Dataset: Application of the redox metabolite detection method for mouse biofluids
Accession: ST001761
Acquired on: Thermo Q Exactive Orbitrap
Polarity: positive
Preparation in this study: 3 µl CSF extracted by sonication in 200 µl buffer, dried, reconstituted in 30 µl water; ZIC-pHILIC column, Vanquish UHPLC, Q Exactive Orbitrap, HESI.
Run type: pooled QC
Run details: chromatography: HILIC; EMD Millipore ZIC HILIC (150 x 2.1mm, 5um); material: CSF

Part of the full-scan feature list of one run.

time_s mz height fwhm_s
925 166.086 1.7e4 23
925 362.211 1.6e4 11
925 109.065 1.5e4 17
925 294.206 1.5e4 11
926 82.014 4.4e4 62
926 125.038 2.9e4 18
926 116.071 2.3e4 133
926 221.074 1.7e4 56
926 158.165 1.4e4 14
926 624.235 1.2e4 14
928 448.363 3.4e4 42
928 304.936 2.8e4 137
928 173.117 2.6e4 169
928 159.157 1.5e4 17
929 374.856 2.3e4 86
929 220.133 1.5e4 35
929 412.849 1.4e4 36
929 157.170 1.2e4 15
931 98.984 3.3e4 11
931 171.959 2.4e4 236
931 322.294 1.9e4 71
931 229.143 1.7e4 36
931 213.148 1.7e4 24
931 155.070 1.6e4 35
931 211.200 1.6e4 75
931 297.082 1.6e4 23
931 194.154 1.5e4 32
931 154.050 1.3e4 14
932 107.085 1.8e4 56
932 360.864 1.7e4 17
932 166.046 1.7e4 86
932 227.127 1.5e4 23
932 136.112 1.2e4 11
934 327.077 2.3e4 63
934 199.133 1.7e4 29
934 396.915 1.5e4 6
935 125.107 1.6e4 39
935 143.081 1.5e4 12
935 305.251 1.5e4 6
935 141.066 1.4e4 17
935 172.141 1.3e4 38
935 448.290 1.3e4 14
935 284.221 1.3e4 32
935 208.938 1.2e4 15
937 236.172 1.5e4 44
937 243.122 1.3e4 12
938 382.876 1.9e4 20
938 231.159 1.6e4 59
938 180.102 1.6e4 26
938 118.050 1.4e4 39
940 390.877 1.9e4 66
940 112.039 1.6e4 8
940 108.081 1.5e4 17
940 139.087 1.5e4 14
941 187.096 2.1e4 143
941 144.102 1.7e4 12
941 342.169 1.6e4 21
941 96.044 1.6e4 35
941 302.868 1.5e4 6
941 415.917 1.4e4 15
941 435.337 1.3e4 21
943 250.051 1.9e4 57
943 314.146 1.7e4 42
943 188.941 1.7e4 54
943 408.272 1.5e4 18
943 217.180 1.5e4 38
944 125.037 2.8e4 27
944 374.856 2.2e4 18
944 133.065 1.9e4 18
944 205.143 1.5e4 14
946 235.154 1.8e4 33
946 218.936 1.7e4 80
946 415.211 1.4e4 42
946 144.043 1.3e4 12
946 211.096 1.3e4 11
946 300.897 1.1e4 9
947 84.044 2.0e4 56
947 141.066 1.9e4 45
947 183.149 1.7e4 32
947 146.081 1.6e4 24
947 199.997 1.6e4 12
947 166.097 1.6e4 35
947 156.150 1.3e4 8
949 98.984 4.0e4 15
949 198.112 1.9e4 47
949 334.960 1.9e4 32
949 180.964 1.6e4 9
949 127.050 1.5e4 18
949 238.180 1.3e4 42
950 493.349 1.7e4 20
950 99.055 1.4e4 11
950 233.211 1.3e4 20
952 125.038 2.7e4 51
952 133.101 2.3e4 146
953 244.190 1.9e4 47
953 164.107 1.8e4 39
953 308.279 1.7e4 9
953 624.234 1.7e4 27
953 148.025 1.6e4 33
953 229.143 1.6e4 9
